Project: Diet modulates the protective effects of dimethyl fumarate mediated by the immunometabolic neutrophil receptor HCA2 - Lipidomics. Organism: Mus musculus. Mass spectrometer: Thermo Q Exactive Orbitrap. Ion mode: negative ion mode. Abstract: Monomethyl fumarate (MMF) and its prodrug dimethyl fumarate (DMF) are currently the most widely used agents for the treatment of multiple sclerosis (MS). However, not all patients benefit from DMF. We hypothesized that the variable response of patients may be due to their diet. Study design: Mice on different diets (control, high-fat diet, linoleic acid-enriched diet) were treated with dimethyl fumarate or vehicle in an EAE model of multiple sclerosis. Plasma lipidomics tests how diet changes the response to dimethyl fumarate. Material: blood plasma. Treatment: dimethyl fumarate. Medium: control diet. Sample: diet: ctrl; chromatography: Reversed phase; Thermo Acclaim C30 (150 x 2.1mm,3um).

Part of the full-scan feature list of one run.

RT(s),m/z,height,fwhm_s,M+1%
2111,762.490,4.6e4,31,-
2111,978.760,4.1e4,215,-
2155,847.815,5.4e4,512,-
2167,700.478,7.7e4,520,-
2167,643.852,6.8e4,622,-
2167,711.840,6.8e4,635,-
2167,649.369,6.4e4,27,-
2167,728.473,4.2e4,49,60
2168,756.541,4.6e4,46,-
2177,702.877,4.1e4,8,-
2184,676.397,2.6e5,71,-
2184,686.426,2.5e5,72,50
2184,571.850,2.4e5,8,25
2184,352.854,2.2e5,12,-
2184,714.457,1.9e5,72,52
2184,648.366,1.8e5,46,-
2184,585.866,1.7e5,7,23
2184,366.869,1.6e5,28,-
2184,658.395,1.5e5,348,53
2184,420.841,1.2e5,34,-
2184,438.099,1.0e5,493,25
2184,483.797,9.1e4,5,-
2184,428.070,7.9e4,326,-
2184,366.906,7.6e4,19,-
2184,706.427,7.3e4,24,-
2184,728.509,6.8e4,48,-
2184,488.829,6.8e4,13,-
2184,469.782,6.7e4,7,-
2184,771.523,6.5e4,51,-
2184,670.732,6.3e4,15,-
2184,569.854,6.1e4,7,-
2184,816.554,6.0e4,43,-
2184,684.747,5.8e4,21,-
2184,502.845,5.5e4,17,-
2184,380.922,5.3e4,9,-
2184,674.725,5.0e4,17,-
2184,725.853,4.9e4,379,-
2184,799.555,4.8e4,17,-
2184,688.741,4.7e4,12,-
2184,558.836,4.5e4,5,-
2184,844.585,4.4e4,43,-
2184,434.893,4.4e4,20,-
2184,599.881,4.3e4,6,-
2184,589.880,4.2e4,194,-
2184,497.813,4.1e4,11,-
2184,556.817,4.0e4,142,-
2184,823.736,4.0e4,25,-
2184,882.646,4.0e4,39,45
2184,827.587,3.8e4,26,-
2184,583.870,3.8e4,5,-
2184,721.841,3.8e4,20,-
2186,700.443,6.5e4,25,57
2186,650.363,6.3e4,69,-
2186,672.446,5.5e4,24,-
2186,701.481,3.9e4,26,-
2187,1465.968,7.4e4,5,-
2187,1565.962,7.2e4,11,-
2187,672.411,4.0e4,46,43
2188,969.837,4.0e4,8,-
2201,503.882,4.0e4,16,-
2202,1010.840,4.4e5,10,19
2202,1146.815,3.5e5,8,24
2202,1078.827,3.4e5,10,23
2202,1282.790,2.6e5,8,21
2202,826.855,1.9e5,8,-
2202,1418.763,1.6e5,8,-
2202,1472.735,1.4e5,7,-
2202,799.869,1.3e5,12,-
2202,684.917,1.2e5,11,-
2202,1044.834,1.2e5,9,-
2202,1486.752,1.2e5,10,-
2202,888.881,1.1e5,44,-
2202,1024.856,1.1e5,8,-
2202,697.887,1.1e5,8,-
2202,956.869,9.7e4,160,-
2202,1174.303,9.7e4,10,74
2202,1554.738,9.0e4,10,-
2202,1622.724,8.0e4,9,-
2202,1092.842,7.5e4,10,-
2202,895.342,7.4e4,13,-
2202,1160.833,7.4e4,10,-
2202,840.870,6.8e4,12,-
2202,1296.802,6.0e4,10,-
2202,772.882,5.9e4,11,-
2202,1228.816,5.4e4,10,-
2202,1099.303,5.1e4,14,-
2202,1476.723,4.7e4,13,-
2206,996.824,7.2e5,10,18
2206,738.889,7.0e5,10,13
2206,602.914,6.6e5,10,12
2206,806.877,6.1e5,10,12
2206,670.902,6.1e5,25,11
2206,1064.811,5.7e5,10,14
2206,874.865,5.3e5,10,15
2206,534.926,5.2e5,10,8
2206,942.852,4.9e5,10,17
2206,1132.798,4.8e5,9,23
2206,452.923,4.2e5,10,9
2206,1200.786,3.5e5,9,24
2206,1214.803,3.1e5,9,23
2206,1268.772,2.7e5,9,20
2206,969.839,2.6e5,9,-
2206,1037.826,2.5e5,9,-
2206,1003.831,2.3e5,7,-
2206,1336.761,2.3e5,9,44
2206,962.831,2.1e5,9,-
2206,1030.817,2.0e5,9,-
2206,1071.819,2.0e5,9,-
2206,758.867,2.0e5,9,-
2206,1350.776,2.0e5,9,-
2206,1404.748,1.9e5,7,26
2206,1105.813,1.7e5,10,32
2206,935.844,1.7e5,9,-
2206,894.842,1.7e5,9,-
2206,384.935,1.7e5,10,-
2206,316.948,1.6e5,12,-
2206,1098.805,1.6e5,10,-
2206,833.863,1.6e5,10,-
2206,867.857,1.6e5,9,-
2206,901.851,1.6e5,10,-
2206,466.939,1.5e5,53,-
2206,731.882,1.5e5,9,-
2206,820.893,1.4e5,24,-
2206,1241.787,1.3e5,10,47
2206,765.875,1.3e5,10,-
2206,1275.781,1.3e5,12,-
2206,690.879,1.2e5,10,-
2206,616.930,1.2e5,347,-
2206,752.905,1.2e5,11,-
2206,1112.822,1.2e5,11,-
2206,383.982,1.1e5,10,-
2206,1302.767,1.1e5,12,-
2206,532.021,9.3e4,14,-
2206,619.772,9.0e4,11,-
2206,963.331,7.4e4,11,-
2206,1540.727,6.2e4,12,-
2206,970.828,6.0e4,14,-
2206,908.859,6.0e4,11,-
2206,600.855,5.4e4,11,-
2206,929.336,5.3e4,10,-
2206,1038.812,5.3e4,13,-
2206,740.849,5.1e4,13,-
2206,1432.777,4.9e4,12,-
2206,604.872,4.8e4,14,-
2206,1364.784,4.8e4,8,-
2206,736.830,4.3e4,13,-
2206,872.805,4.2e4,13,-
2206,398.951,3.9e4,24,-
2206,1042.809,3.8e4,16,-
2208,329.031,3.9e5,6,-
2208,458.002,1.1e5,14,-
2208,766.862,8.1e4,13,-
2208,560.903,8.1e4,10,-
2208,902.840,7.4e4,13,-
2208,630.887,7.3e4,14,-
2208,554.975,6.6e4,6,-
2208,834.851,6.6e4,14,-
2208,850.903,6.3e4,10,-
2208,1052.829,4.2e4,14,-
2209,762.851,2.1e5,5,-
2209,694.863,2.0e5,6,-
2209,898.827,1.5e5,6,-
2209,558.888,1.2e5,6,-
2209,782.916,4.9e4,13,-
2211,698.875,9.3e4,14,-
2211,751.923,4.4e4,12,-
2211,848.867,3.8e4,7,-
2214,394.891,5.5e4,9,-
2215,547.960,4.6e4,28,17
2215,615.947,4.1e4,17,-
2217,683.936,4.0e4,18,-
2218,469.783,5.4e5,6,-
2218,483.799,5.0e5,8,-
2218,352.855,2.7e5,6,-
2218,674.728,2.6e5,8,-
2218,500.786,2.4e5,8,-
2218,498.786,2.2e5,8,-
2218,514.802,1.9e5,9,-
2218,366.871,1.9e5,9,-
2218,497.815,1.8e5,9,-
2218,688.744,1.7e5,8,-
2218,512.802,1.7e5,9,-
2218,660.712,1.6e5,8,-
2218,413.793,1.4e5,9,-
2218,465.789,1.0e5,6,-
2218,670.734,9.7e4,8,-
2218,467.788,9.7e4,12,-
2218,481.804,9.4e4,11,-
2218,479.804,9.2e4,9,-
2218,672.733,7.4e4,11,-
2218,656.718,6.5e4,9,26
2218,345.000,6.3e4,35,18
2218,557.800,6.3e4,9,-
2218,553.806,6.0e4,8,-
2218,684.750,5.9e4,9,-
2218,543.784,5.5e4,9,-
2218,539.790,5.0e4,9,-
2224,469.784,2.0e5,8,-
2224,352.856,1.1e5,8,-
2224,465.790,5.4e4,8,-
